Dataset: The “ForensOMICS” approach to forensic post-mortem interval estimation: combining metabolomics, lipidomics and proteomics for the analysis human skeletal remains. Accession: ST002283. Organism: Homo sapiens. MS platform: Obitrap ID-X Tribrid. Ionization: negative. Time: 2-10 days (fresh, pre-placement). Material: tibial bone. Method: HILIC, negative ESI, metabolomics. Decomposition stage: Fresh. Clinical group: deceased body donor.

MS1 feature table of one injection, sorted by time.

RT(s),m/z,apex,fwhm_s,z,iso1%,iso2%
98,529.224,7.8e4,4,-,-,-
98,814.373,7.7e4,4,-,-,-
98,709.356,7.6e4,15,-,-,-
98,654.270,7.1e4,3,-,-,-
98,653.288,6.7e4,5,-,-,-
98,822.359,6.1e4,2,-,-,-
98,651.309,5.5e4,7,-,-,-
98,778.335,5.3e4,2,-,-,-
98,831.561,5.2e4,8,-,-,-
98,583.231,1.9e5,4,-,-,-
98,539.207,1.9e5,4,-,-,-
98,527.209,1.5e5,4,-,-,-
98,454.154,1.4e5,4,-,-,-
98,609.248,1.4e5,2,-,-,-
98,437.178,1.4e5,4,-,-,-
98,553.186,1.4e5,3,-,-,-
98,387.112,1.3e5,5,-,-,-
98,667.306,1.2e5,7,-,-,-
98,624.260,1.2e5,4,-,-,-
98,509.235,1.2e5,9,-,-,-
98,496.164,1.2e5,4,-,-,-
98,482.149,1.2e5,3,-,-,-
98,567.201,1.2e5,3,-,-,-
98,610.244,1.2e5,4,-,-,-
98,666.269,1.2e5,3,-,-,-
98,580.271,1.1e5,5,-,-,-
98,579.238,1.1e5,4,-,-,-
98,524.159,1.1e5,4,-,-,-
98,481.204,9.8e4,6,-,-,-
98,632.216,9.5e4,3,-,-,-
98,679.340,9.3e4,6,-,-,-
98,525.192,8.6e4,2,-,-,-
98,680.285,8.6e4,4,-,-,-
98,579.201,8.4e4,3,-,-,-
98,500.197,7.9e4,3,-,-,-
98,512.160,7.8e4,2,-,-,-
98,683.335,7.8e4,6,-,-,-
98,479.188,7.7e4,4,-,-,-
98,752.356,7.1e4,3,-,-,-
98,650.274,6.8e4,3,-,-,-
98,683.296,6.7e4,3,-,-,-
98,678.270,6.4e4,4,-,-,-
98,637.293,6.2e4,3,-,-,-
98,721.312,5.9e4,4,-,-,-
98,403.287,5.6e4,4,-,-,-
98,720.366,5.5e4,5,-,-,-
98,517.240,5.3e4,7,-,-,-
99,484.165,2.3e5,3,-,-,-
99,569.217,2.0e5,2,-,-,-
99,745.239,1.9e5,4,-,-,-
99,457.204,1.9e5,5,1,27,-
99,541.223,1.8e5,4,-,-,-
99,611.227,1.8e5,3,-,-,-
99,597.248,1.8e5,3,-,-,-
99,469.153,1.7e5,4,-,-,-
99,668.285,1.7e5,2,-,-,-
99,526.174,1.7e5,4,1,30,-
99,540.190,1.7e5,4,-,-,-
99,555.238,1.7e5,4,-,-,-
99,595.232,1.7e5,4,-,-,-
99,459.220,1.6e5,4,-,-,-
99,573.362,1.6e5,6,-,-,-
99,640.292,1.6e5,5,-,-,-
99,513.229,1.6e5,3,-,-,-
99,554.205,1.5e5,2,-,-,-
99,611.264,1.5e5,4,-,-,-
99,455.138,1.4e5,3,-,-,-
99,425.127,1.4e5,5,-,-,-
99,383.117,1.4e5,4,-,-,-
99,483.219,1.3e5,5,-,-,-
99,411.112,1.3e5,3,-,-,-
99,638.275,1.3e5,4,-,-,-
99,528.190,1.3e5,3,-,-,-
99,511.214,1.2e5,4,-,-,-
99,640.254,1.2e5,4,-,-,-
99,535.211,1.2e5,3,-,-,-
99,555.202,1.2e5,4,-,-,-
99,477.360,1.2e5,4,-,-,-
99,399.111,1.1e5,3,-,-,-
99,463.192,1.1e5,2,-,-,-
99,610.282,1.1e5,4,-,-,-
99,625.243,1.1e5,4,-,-,-
99,697.312,1.1e5,4,-,-,-
99,565.222,1.0e5,3,-,-,-
99,695.242,1.0e5,5,-,-,-
99,441.122,1.0e5,3,-,-,-
99,514.175,9.9e4,2,-,-,-
99,652.291,9.8e4,3,-,-,-
99,521.386,9.8e4,2,-,-,-
99,415.232,9.7e4,6,-,-,-
99,595.274,9.5e4,7,-,-,-
99,598.282,9.3e4,7,-,-,-
99,608.264,9.3e4,4,-,-,-
99,607.232,9.0e4,4,-,-,-
99,627.260,8.9e4,3,-,-,-
99,485.148,8.8e4,3,-,-,-
99,548.018,8.6e4,4,-,-,-
99,501.360,8.6e4,5,-,-,-
99,581.254,8.4e4,3,-,-,-
99,584.266,8.2e4,4,-,-,-
99,486.180,8.1e4,2,-,-,-
99,597.212,8.0e4,3,-,-,-
99,621.249,7.9e4,4,1,64,-
99,686.341,7.9e4,6,-,-,-
99,523.213,7.8e4,5,-,-,-
99,623.263,7.7e4,4,-,-,-
99,440.176,7.6e4,5,-,-,-
99,385.221,7.5e4,7,-,-,-
99,538.175,7.4e4,2,-,-,-
99,480.170,6.8e4,4,-,-,-
99,737.306,6.5e4,4,-,-,-
99,639.309,6.5e4,2,-,-,-
99,552.190,6.3e4,2,-,-,-
99,891.419,6.2e4,4,-,-,-
99,537.193,6.2e4,4,-,-,-
99,359.206,5.8e4,8,-,-,-
99,677.325,5.5e4,6,-,-,-
99,399.200,4.9e4,2,-,-,-
99,524.195,2.4e5,4,-,-,-
99,467.224,2.4e5,4,1,26,-
99,411.148,2.1e5,3,-,-,-
99,367.211,2.1e5,5,-,-,-
99,465.208,2.1e5,4,-,-,-
99,439.142,2.0e5,4,-,-,-
99,526.210,1.9e5,4,-,-,-
99,442.191,1.8e5,4,-,-,-
99,468.170,1.8e5,4,-,-,-
99,443.138,1.6e5,4,-,-,-
99,425.164,1.6e5,4,-,-,-
99,457.153,1.6e5,4,-,-,-
99,453.158,1.6e5,4,-,-,-
99,569.254,1.5e5,4,-,-,-
99,455.225,1.4e5,7,-,-,-
99,538.211,1.2e5,4,-,-,-
99,397.132,1.2e5,4,-,-,-
99,429.158,1.2e5,2,-,-,-
99,525.229,1.1e5,5,-,-,-
99,365.195,1.1e5,5,-,-,-
99,598.015,1.1e5,2,-,-,-
99,695.334,9.7e4,6,-,-,-
99,469.204,9.6e4,4,-,-,-
99,423.199,9.5e4,3,-,-,-
99,568.221,9.5e4,4,-,-,-
99,499.215,9.2e4,5,-,-,-
99,453.245,8.6e4,5,-,-,-
99,357.139,8.5e4,4,-,-,-
99,439.230,8.5e4,6,-,-,-
99,507.219,8.3e4,5,-,-,-
99,514.212,7.9e4,2,-,-,-
99,665.290,7.8e4,5,-,-,-
99,458.186,7.6e4,4,-,-,-
99,571.346,7.6e4,5,-,-,-
99,669.318,7.2e4,6,-,-,-
99,606.288,5.9e4,4,-,-,-
99,381.189,5.5e4,7,-,-,-
99,471.132,5.4e4,2,-,-,-
99,736.363,4.6e4,8,-,-,-
100,456.207,2.1e5,5,-,-,-
100,421.215,1.8e5,2,-,-,-
100,370.171,1.6e5,6,-,-,-
100,485.235,1.5e5,4,-,-,-
100,356.106,1.4e5,4,-,-,-
100,539.244,1.4e5,6,-,-,-
100,471.169,1.3e5,2,-,-,-
100,468.207,1.3e5,6,-,-,-
100,527.245,1.3e5,7,-,-,-
100,377.232,1.3e5,7,-,-,-
100,455.174,1.2e5,4,-,-,-
100,490.229,1.2e5,8,-,-,-
100,412.182,1.1e5,7,-,-,-
100,398.116,1.1e5,3,-,-,-
100,626.313,1.1e5,8,-,-,-
100,428.176,1.1e5,4,-,-,-
100,471.220,1.1e5,5,-,-,-
100,372.101,1.0e5,3,-,-,-
100,383.205,1.0e5,6,-,-,-
100,425.215,1.0e5,5,-,-,-
100,649.329,9.9e4,5,-,-,-
100,597.288,9.5e4,5,-,-,-
100,693.319,9.4e4,7,-,-,-
100,681.356,9.2e4,8,-,-,-
100,681.320,9.1e4,8,-,-,-
100,540.226,8.9e4,3,-,-,-
100,596.303,8.8e4,7,-,-,-
100,515.245,8.8e4,7,-,-,-
100,594.287,8.6e4,7,-,-,-
100,564.276,8.5e4,8,-,-,-
100,507.255,8.3e4,10,-,-,-
100,766.372,8.2e4,5,-,-,-
100,780.388,8.0e4,4,-,-,-
100,427.230,7.7e4,6,-,-,-
100,565.259,7.6e4,8,-,-,-
100,572.303,7.6e4,6,-,-,-
100,409.220,7.3e4,5,-,-,-
100,393.226,7.2e4,4,-,-,-
100,485.184,6.8e4,4,-,-,-
100,414.111,6.8e4,2,-,-,-
100,467.174,6.6e4,3,-,-,-
100,622.281,6.3e4,7,-,-,-
100,586.320,6.3e4,7,-,-,-
